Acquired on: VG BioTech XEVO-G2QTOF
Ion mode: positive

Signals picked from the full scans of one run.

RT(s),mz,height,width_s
114,186.958,3.4e2,1
115,152.056,3.5e2,2
116,127.038,2.8e2,0
116,299.116,3.3e2,2
116,137.064,5.2e2,1
116,160.079,6.4e2,3
117,147.047,3.6e2,2
117,137.062,2.7e2,3
117,345.124,3.1e2,1
117,467.224,3.5e2,1
119,467.219,3.3e2,1
119,130.965,3.2e2,1
120,130.050,3.0e2,1
120,217.119,3.8e2,2
120,158.004,3.7e2,2
121,175.120,2.8e2,3
121,314.188,3.3e2,0
121,342.141,6.4e2,2
122,141.956,3.5e2,1
122,186.956,5.0e2,3
122,314.182,3.7e2,1
123,182.986,2.7e2,1
123,229.157,4.9e2,4
125,141.958,4.8e2,3
125,221.095,3.4e2,2
125,145.048,2.7e2,2
125,291.084,4.3e2,2
125,158.003,3.6e2,5
125,286.094,4.0e2,3
125,253.122,3.2e2,2
125,253.128,3.4e2,2
125,186.956,6.3e2,1
126,144.048,3.8e2,4
126,308.096,5.8e2,1
126,141.961,5.3e2,1
127,182.985,3.0e2,1
127,111.022,3.0e2,0
128,130.965,3.1e2,1
128,158.007,2.7e2,1
128,175.120,2.8e2,2
129,144.065,3.2e2,2
129,286.141,5.7e2,0
129,111.019,3.3e2,1
129,110.019,2.8e2,1
130,175.120,2.9e2,1
130,286.139,6.3e2,1
130,111.021,3.8e2,1
130,286.147,5.4e2,1
131,158.003,3.9e2,2
131,271.079,4.1e2,0
132,186.957,6.1e2,7
132,271.076,3.2e2,1
132,227.075,5.8e2,2
132,146.061,5.6e2,0
132,111.020,3.0e2,1
133,192.066,6.3e2,2
133,196.066,2.9e2,1
134,147.069,3.4e2,1
134,147.047,2.7e2,1
135,186.958,5.4e2,1
135,129.037,3.8e2,3
135,507.088,3.3e2,1
136,186.956,4.8e2,1
136,141.962,3.0e2,1
136,139.038,5.3e2,2
136,290.074,3.7e2,2
136,110.021,3.2e2,1
136,226.067,3.9e2,1
136,247.128,3.0e2,1
136,261.079,3.5e2,1
136,210.076,3.2e2,1
137,182.985,3.1e2,1
137,320.132,2.7e2,1
138,130.965,3.6e2,1
138,306.040,3.6e2,1
138,174.542,3.3e2,1
138,110.020,5.0e2,1
138,158.004,3.6e2,0
139,275.111,3.2e2,2
139,186.957,4.1e2,3
139,289.072,5.4e2,0
139,128.951,2.6e2,1
139,127.040,4.0e2,1
140,110.019,3.8e2,1
140,365.190,2.9e2,1
140,454.176,6.4e2,1
140,186.957,4.8e2,4
140,111.019,3.3e2,2
140,131.046,3.3e2,1
141,486.217,3.2e2,2
141,394.127,3.1e2,2
142,241.053,4.4e2,1
142,110.020,3.5e2,1
143,196.062,4.0e2,1
143,384.118,6.0e2,1
144,320.140,4.0e2,1
144,186.960,4.8e2,1
144,241.055,4.6e2,1
144,485.210,4.5e2,1
144,128.952,3.3e2,1
144,186.957,6.3e2,2
144,385.106,3.1e2,1
144,162.054,3.1e2,1
144,743.210,2.8e2,1
144,485.216,4.6e2,1
144,110.018,3.3e2,2
145,182.986,3.0e2,1
145,320.135,4.4e2,2
145,162.057,4.9e2,1
145,112.076,4.8e2,3
145,342.118,2.6e2,2
146,110.020,4.5e2,0
146,111.020,3.3e2,2
146,130.966,3.2e2,1
146,178.090,4.6e2,2
146,161.064,3.3e2,2
146,128.951,3.3e2,1
146,162.054,3.0e2,2
146,130.968,2.8e2,0
146,110.022,2.6e2,1
147,158.002,4.2e2,2
147,105.019,3.0e2,1
147,195.124,4.0e2,1
147,145.050,2.8e2,1
147,127.039,6.2e2,2
147,312.128,5.7e2,2
148,110.020,3.2e2,2
148,743.201,2.8e2,3
148,110.024,3.0e2,1
149,111.019,4.7e2,1
149,130.967,4.0e2,2
150,186.954,4.8e2,1
150,130.965,3.4e2,1
151,158.004,3.5e2,4
151,186.957,6.1e2,2
151,141.958,5.1e2,1
151,220.117,5.1e2,1
152,225.077,6.2e2,1
152,319.130,4.0e2,1
153,141.958,3.4e2,2
153,182.984,2.6e2,1
153,355.117,3.2e2,2
154,158.002,4.4e2,2
154,355.112,3.5e2,1
154,158.083,3.8e2,1
154,159.963,3.0e2,1
154,125.023,4.4e2,1
155,199.060,3.5e2,2
155,158.083,4.1e2,1
155,238.092,5.9e2,1
155,130.967,4.0e2,4
156,392.113,3.1e2,2
157,268.069,3.5e2,2
157,125.024,2.9e2,1
158,186.955,4.8e2,3
158,158.005,4.8e2,1
158,112.018,2.9e2,0
158,128.951,2.7e2,4
158,130.967,4.5e2,3
159,186.957,6.1e2,7
160,182.988,2.7e2,1
161,538.198,2.7e2,1
161,147.045,3.9e2,1
162,538.203,3.0e2,1
162,110.019,4.9e2,1
162,207.065,3.1e2,2
163,321.094,6.4e2,1
163,321.100,6.0e2,1
163,277.069,2.8e2,1
164,557.131,2.9e2,1
164,111.020,4.4e2,2
164,186.955,4.5e2,1
165,321.096,4.8e2,1
165,141.959,4.7e2,2
165,113.964,3.2e2,1
166,112.017,3.2e2,1
167,339.112,2.6e2,1
168,130.967,5.5e2,6
168,171.991,2.9e2,0
168,130.963,2.6e2,1
168,160.079,6.3e2,2
169,158.004,3.5e2,2
169,110.020,5.2e2,3
169,186.957,6.2e2,6
169,111.022,3.8e2,1
169,158.006,4.2e2,1
170,182.984,2.7e2,2
170,279.092,2.6e2,1
170,186.952,2.9e2,1
170,363.103,3.0e2,1
171,114.036,4.5e2,1
171,164.035,2.6e2,1
171,536.132,6.2e2,1
171,763.166,3.6e2,1
171,380.066,3.5e2,2
171,325.100,3.3e2,1
171,800.126,3.0e2,1
171,474.974,3.8e2,4
171,307.168,2.7e2,1
172,475.986,3.7e2,1
172,374.075,3.4e2,2
172,380.055,4.9e2,2
172,344.098,3.8e2,1
172,155.035,6.4e2,2
173,829.194,2.8e2,1
173,181.057,2.8e2,1
173,396.015,2.8e2,0
173,477.978,2.7e2,3
173,205.100,2.7e2,3
173,339.104,3.2e2,2
173,475.980,2.9e2,1
174,186.954,3.7e2,1
174,130.966,3.3e2,1
174,475.975,2.8e2,1
175,321.097,3.8e2,0
175,158.005,2.9e2,1
175,131.049,3.2e2,2
175,342.103,4.3e2,1
175,829.205,4.2e2,2
175,130.963,3.5e2,1
176,191.037,2.6e2,1
176,158.096,2.8e2,1
176,186.955,5.2e2,2
176,158.079,3.0e2,1
176,182.983,2.8e2,1
177,158.083,2.6e2,2
177,949.275,2.6e2,1
178,158.002,5.2e2,3
178,130.966,4.7e2,5
178,179.109,4.0e2,1
179,110.020,4.6e2,2
179,207.066,3.0e2,2
179,112.020,3.0e2,1
179,141.959,4.0e2,4
180,111.020,5.1e2,1
180,182.985,3.2e2,2
180,225.073,4.4e2,1
180,204.071,3.4e2,1
181,112.017,2.6e2,1
181,186.956,5.7e2,1
181,141.959,3.0e2,1
182,404.154,6.5e2,1
182,467.064,4.2e2,1
182,234.099,2.8e2,1
182,254.110,5.9e2,2
182,381.139,4.8e2,1
182,467.076,3.3e2,1
182,548.035,3.2e2,2
182,440.036,4.5e2,2
182,184.115,3.9e2,2
183,209.052,2.9e2,0
183,535.116,2.8e2,0
183,416.156,2.7e2,1
183,209.060,3.2e2,1
184,502.992,3.7e2,1
184,277.165,4.5e2,3
184,131.067,4.1e2,2
184,249.087,3.8e2,1
184,352.092,3.6e2,0
184,239.047,3.9e2,3
184,817.160,2.9e2,3
184,498.164,4.9e2,1
184,407.073,4.4e2,3
184,817.174,3.4e2,3
184,449.071,3.2e2,2
184,249.082,2.6e2,2
184,235.075,4.7e2,1
184,818.175,3.2e2,3
184,209.062,5.9e2,2
184,502.985,4.0e2,3
184,259.124,3.5e2,2
184,239.051,3.4e2,3
186,130.967,4.4e2,2
186,502.991,2.6e2,3
187,277.169,4.3e2,1
187,111.020,5.9e2,1
187,208.057,4.2e2,1
187,366.174,2.9e2,1
187,208.067,3.8e2,1
187,370.121,3.0e2,2
188,130.966,3.9e2,1
189,158.003,4.0e2,1
189,130.068,3.3e2,1
190,130.065,3.2e2,1
190,199.988,2.9e2,1
191,369.121,3.6e2,1
191,130.159,3.4e2,1
192,182.986,2.9e2,5
192,182.989,3.2e2,1
193,1139.305,3.8e2,1
193,369.113,2.8e2,1
193,130.964,3.4e2,1
194,141.960,4.8e2,2
194,1139.284,2.8e2,1
194,741.209,4.6e2,1
194,279.094,3.0e2,2
194,743.217,3.2e2,0
195,110.021,4.2e2,1
195,112.017,2.9e2,1
195,441.156,2.9e2,1
195,422.140,4.7e2,1
195,440.144,4.9e2,2
195,369.124,5.8e2,1
195,354.138,3.2e2,1
195,440.164,2.8e2,1
196,1137.284,5.3e2,2
196,262.074,3.4e2,0
197,1137.303,4.5e2,1
197,130.966,5.0e2,3
197,262.071,3.3e2,1
197,186.955,6.4e2,2
197,369.118,2.7e2,1
197,374.119,5.5e2,2
198,174.111,4.4e2,3
198,174.114,6.1e2,2
198,374.123,5.6e2,1
198,381.222,4.0e2,1
198,199.992,2.7e2,1
198,128.107,3.2e2,2
198,158.003,4.5e2,3
199,369.118,4.2e2,1
199,385.058,3.4e2,1
199,171.148,3.1e2,1
199,176.973,2.7e2,1
200,741.213,3.1e2,1
200,385.053,4.1e2,1
200,110.019,5.9e2,0
200,111.021,4.8e2,1
200,364.123,3.4e2,2
201,790.265,3.8e2,2
201,415.091,3.0e2,1
202,607.151,6.5e2,1
202,409.109,3.8e2,1
202,665.129,2.7e2,1
202,426.088,6.3e2,2
202,141.959,4.6e2,4
202,378.026,3.1e2,1
202,790.279,4.8e2,2
202,827.168,3.9e2,1
202,800.209,3.9e2,2
202,608.140,2.9e2,1
202,608.152,6.1e2,2
202,811.207,4.7e2,2
202,826.160,3.7e2,2
202,393.136,3.0e2,1
202,665.112,5.1e2,2
202,607.143,6.0e2,1
202,325.115,4.0e2,1
202,378.023,4.0e2,1
202,826.174,3.1e2,2
202,176.044,2.7e2,1
202,414.084,4.6e2,1
202,665.121,4.4e2,2
202,487.053,3.8e2,3
202,795.229,3.4e2,2
203,607.659,4.5e2,1
203,414.091,4.5e2,2
203,209.072,6.2e2,1
203,664.114,5.1e2,1
203,409.118,2.8e2,2
203,111.020,4.3e2,1
203,308.118,4.3e2,1
204,174.969,3.6e2,3
204,795.235,2.7e2,0
204,539.195,3.7e2,1
204,308.113,4.7e2,1
204,182.986,4.0e2,3
204,1257.328,3.7e2,1
204,194.064,3.1e2,1
205,419.696,3.1e2,1
205,112.019,3.3e2,1
205,194.067,5.2e2,2
205,175.119,2.6e2,1
205,356.119,2.6e2,3
206,217.107,3.1e2,1
206,355.119,2.8e2,1
206,182.064,4.8e2,3
206,443.093,4.1e2,1
206,189.128,6.4e2,1
206,356.126,5.0e2,1
206,111.018,3.3e2,1
206,225.151,5.4e2,2
206,538.190,3.9e2,1
206,158.005,4.2e2,1
207,373.128,5.8e2,2
207,538.202,3.0e2,1
207,111.021,4.6e2,1
207,355.120,5.3e2,2
207,341.139,3.8e2,1
207,343.116,3.0e2,2
208,141.961,3.2e2,1
208,341.136,3.4e2,2
208,613.161,3.3e2,2
208,130.967,5.0e2,1
208,355.124,3.9e2,1
208,369.121,3.3e2,1
208,182.984,2.9e2,3
209,432.185,5.1e2,1
209,440.041,4.5e2,2
209,226.082,3.3e2,2
